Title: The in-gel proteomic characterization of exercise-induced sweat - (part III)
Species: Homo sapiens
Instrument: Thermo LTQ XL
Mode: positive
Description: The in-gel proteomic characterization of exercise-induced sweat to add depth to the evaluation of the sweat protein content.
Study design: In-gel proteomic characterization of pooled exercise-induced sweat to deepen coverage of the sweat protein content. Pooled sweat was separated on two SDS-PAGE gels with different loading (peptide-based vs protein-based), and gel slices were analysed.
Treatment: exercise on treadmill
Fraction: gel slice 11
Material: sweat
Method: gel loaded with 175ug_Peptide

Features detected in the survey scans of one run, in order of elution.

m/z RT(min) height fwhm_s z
498.848 9.99 5.3e2 39 -
669.830 9.99 5.2e2 38 -
367.993 9.99 5.2e2 57 -
635.837 9.99 4.6e2 91 -
857.811 9.99 3.9e2 54 -
584.852 10.10 1.7e3 155 -
586.857 10.10 1.2e3 39 -
663.813 10.10 1.0e3 131 -
724.824 10.10 8.6e2 86 -
429.951 10.10 8.5e2 118 -
383.910 10.10 7.2e2 67 -
354.078 10.10 5.0e2 72 -
838.797 10.10 3.7e2 76 -
703.813 10.22 4.3e2 41 -
488.807 10.22 3.6e2 118 -
578.836 10.35 1.3e3 67 -
707.793 10.35 8.1e2 41 -
394.865 10.35 6.2e2 78 -
390.927 10.35 5.7e2 49 -
602.795 10.51 1.9e3 146 -
843.769 10.51 1.4e3 80 -
562.876 10.51 8.4e2 60 -
670.858 10.51 7.6e2 110 -
682.817 10.51 6.4e2 60 -
638.833 10.51 5.9e2 56 -
368.876 10.67 5.6e2 95 -
715.814 10.67 4.7e2 77 -
540.919 10.67 4.5e2 68 -
513.812 10.83 1.0e3 74 -
487.877 10.83 8.1e2 68 -
765.753 10.83 7.3e2 200 -
403.965 10.83 4.9e2 63 -
448.877 10.99 5.6e3 164 -
611.811 10.99 8.7e2 97 -
739.780 10.99 6.6e2 87 -
399.875 11.15 2.8e3 163 -
619.822 11.15 2.5e3 123 -
721.888 11.15 7.1e2 118 -
477.861 11.15 7.0e2 110 -
711.824 11.15 6.7e2 72 -
590.868 11.30 2.9e3 140 -
389.872 11.30 2.1e3 132 -
502.857 11.30 1.3e3 122 -
594.808 11.30 9.9e2 217 -
611.835 11.30 9.5e2 137 -
669.784 11.30 8.9e2 46 -
357.073 11.30 7.2e2 65 -
595.862 11.44 2.5e3 137 -
596.845 11.44 2.3e3 65 -
430.873 11.44 1.6e3 107 -
742.747 11.44 1.4e3 92 -
591.853 11.44 1.4e3 114 -
847.746 11.44 1.2e3 104 -
702.823 11.44 1.0e3 36 -
865.799 11.44 8.2e2 83 -
723.805 11.59 5.3e3 145 -
720.827 11.59 2.1e3 45 -
642.810 11.59 1.8e3 36 -
600.848 11.59 1.3e3 65 -
436.968 11.59 1.2e3 65 -
709.816 11.74 5.1e3 150 -
587.854 11.74 4.5e3 104 -
693.806 11.74 3.6e3 91 -
825.805 11.74 3.6e3 63 -
403.852 11.74 3.0e3 54 -
506.836 11.74 2.7e3 146 -
533.855 11.74 1.3e3 132 -
881.761 11.89 5.5e3 44 -
763.798 11.89 4.9e3 77 -
581.921 11.89 3.0e3 44 -
362.854 11.89 3.0e3 53 -
591.807 11.89 2.7e3 36 -
576.889 11.89 2.5e3 63 -
436.891 11.89 2.4e3 63 -
575.848 12.04 5.4e3 44 -
801.783 12.04 4.8e3 76 -
594.853 12.04 4.1e3 27 -
432.896 12.04 3.5e3 40 -
464.889 12.04 3.3e3 68 -
595.829 12.04 2.6e3 36 -
859.781 12.19 6.1e3 103 -
442.908 12.19 6.1e3 155 -
764.761 12.19 5.5e3 40 -
796.851 12.19 5.3e3 102 -
360.915 12.19 5.0e3 88 -
494.849 12.19 4.1e3 55 -
486.876 12.19 3.4e3 65 -
705.799 12.19 2.8e3 53 -
844.777 12.19 2.6e3 50 -
713.874 12.32 7.0e3 145 -
556.888 12.32 6.4e3 113 -
974.775 12.32 6.4e3 84 -
1022.737 12.32 5.9e3 50 -
568.870 12.32 5.4e3 82 -
545.896 12.32 5.0e3 32 -
561.816 12.32 4.6e3 69 -
816.834 12.32 4.3e3 77 -
638.862 12.32 4.0e3 75 -
1163.667 12.32 3.4e3 32 -
841.780 12.32 3.0e3 59 -
600.864 12.42 6.9e3 129 -
588.837 12.42 6.7e3 98 -
830.781 12.42 6.5e3 40 -
868.783 12.42 6.1e3 57 -
1216.726 12.42 5.6e3 57 -
468.911 12.42 4.9e3 65 -
410.913 12.42 4.6e3 68 -
689.829 12.42 4.6e3 201 -
707.856 12.42 4.4e3 57 -
571.881 12.42 4.4e3 93 -
503.858 12.42 4.2e3 68 -
584.837 12.42 3.6e3 50 -
676.850 12.42 3.1e3 65 -
661.823 12.57 6.5e3 79 -
692.864 12.57 4.8e3 62 -
682.896 12.57 4.5e3 44 -
866.759 12.57 4.1e3 59 -
678.786 12.57 4.1e3 46 -
872.775 12.57 4.0e3 69 -
843.831 12.57 3.8e3 35 -
859.804 12.57 3.8e3 69 -
854.791 12.57 3.3e3 59 -
950.792 12.67 6.4e3 67 -
800.828 12.67 6.3e3 57 -
594.925 12.67 6.3e3 48 -
969.742 12.67 6.3e3 53 -
738.822 12.67 6.0e3 75 -
982.773 12.67 6.0e3 71 -
857.740 12.67 5.5e3 48 -
846.791 12.67 5.3e3 52 1
787.842 12.67 5.1e3 90 -
781.764 12.67 4.6e3 77 -
854.771 12.67 4.4e3 53 -
425.959 12.67 3.6e3 68 -
617.810 12.67 3.5e3 62 -
470.886 12.72 6.9e3 86 -
956.760 12.72 6.7e3 64 -
524.901 12.72 6.6e3 95 -
1076.760 12.72 6.4e3 37 -
718.836 12.72 6.3e3 99 -
1364.688 12.72 6.2e3 71 -
852.773 12.72 5.9e3 44 -
823.764 12.72 5.8e3 93 -
716.832 12.72 5.7e3 86 -
592.819 12.72 4.3e3 52 -
726.828 12.72 4.2e3 69 -
678.841 12.72 4.2e3 22 -
763.763 12.72 4.0e3 53 -
755.809 12.72 3.7e3 40 -
582.803 12.72 3.4e3 60 -
1004.757 12.78 6.9e3 49 -
1105.717 12.78 6.7e3 43 -
619.806 12.78 5.6e3 73 -
1068.802 12.78 5.2e3 55 -
902.732 12.78 5.1e3 57 -
842.819 12.78 4.8e3 104 -
1148.704 12.78 4.7e3 66 -
896.795 12.78 4.0e3 29 -
564.864 12.78 3.4e3 78 -
578.882 12.90 5.8e3 85 -
582.859 12.90 5.8e3 34 -
850.833 12.90 5.7e3 95 -
1110.789 12.90 4.4e3 51 -
496.866 12.90 4.0e3 29 -
963.782 12.93 7.0e3 108 -
808.744 12.93 6.7e3 70 -
536.832 12.93 5.3e3 66 -
864.768 12.93 4.7e3 20 -
676.790 12.93 4.2e3 104 -
506.896 12.93 3.6e3 73 -
702.803 12.99 6.9e3 133 -
846.753 12.99 6.2e3 49 -
996.760 12.99 5.7e3 51 -
580.864 12.99 5.4e3 77 -
421.003 12.99 5.4e3 49 -
856.785 12.99 5.2e3 58 -
1078.703 12.99 4.8e3 16 -
1158.714 12.99 4.6e3 55 -
374.904 13.02 6.2e3 54 -
990.747 13.02 6.1e3 19 -
1172.687 13.05 6.8e3 81 -
770.779 13.05 6.5e3 120 -
575.847 13.05 5.5e3 29 -
1121.798 13.05 5.4e3 37 -
1506.679 13.05 5.0e3 76 -
881.724 13.05 4.4e3 86 -
590.869 13.05 4.0e3 40 -
998.740 13.10 5.5e3 35 -
745.786 13.10 5.5e3 52 -
494.871 13.10 5.2e3 71 -
830.781 13.10 5.2e3 36 -
725.867 13.10 5.0e3 126 -
572.847 13.16 6.6e3 79 -
1022.739 13.16 6.6e3 15 -
1177.717 13.16 6.2e3 32 -
488.873 13.16 6.1e3 44 -
602.845 13.16 5.3e3 54 -
668.830 13.16 4.5e3 59 -
822.720 13.21 6.0e3 21 -
904.752 13.21 5.4e3 42 -
